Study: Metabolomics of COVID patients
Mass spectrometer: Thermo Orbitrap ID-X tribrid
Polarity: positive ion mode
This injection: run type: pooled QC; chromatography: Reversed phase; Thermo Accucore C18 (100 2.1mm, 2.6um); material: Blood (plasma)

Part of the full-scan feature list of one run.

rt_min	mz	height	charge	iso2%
2.30	144.102	3.7e5	-	-
2.30	259.093	1.8e5	-	-
2.31	205.082	1.2e6	-	-
2.31	371.020	9.3e5	-	-
2.31	188.055	3.9e5	-	-
2.31	365.174	1.5e5	-	-
2.32	129.066	1.3e6	-	-
2.32	84.045	8.5e5	-	-
2.32	293.108	7.7e5	-	-
2.32	111.055	1.7e5	-	-
2.33	143.034	2.3e5	-	-
2.34	300.155	1.8e5	-	-
2.35	129.066	1.6e6	1	-
2.35	102.055	1.5e6	-	-
2.35	299.037	4.0e5	-	-
2.35	214.119	1.7e5	-	-
2.35	174.124	1.6e5	-	-
2.36	293.089	7.6e5	-	-
2.36	235.085	3.5e5	-	-
2.36	74.097	3.4e5	-	-
2.36	293.113	2.7e5	-	-
2.36	242.158	2.7e5	-	-
2.36	177.090	1.8e5	-	-
2.37	100.112	8.7e5	-	-
2.37	84.045	8.3e5	-	-
2.37	174.991	6.6e5	-	-
2.37	307.083	6.3e5	2	-
2.37	293.090	5.5e5	-	-
2.37	188.115	2.3e5	-	-
2.37	166.072	2.0e5	-	-
2.37	245.161	1.6e5	-	-
2.38	98.984	1.5e6	-	-
2.38	237.087	3.6e5	-	-
2.38	337.015	2.4e5	-	-
2.39	186.112	7.2e5	1	-
2.39	235.097	5.5e5	-	-
2.40	100.112	1.3e6	1	-
2.40	79.021	8.9e5	-	-
2.40	316.096	2.2e5	-	-
2.40	218.048	1.8e5	-	-
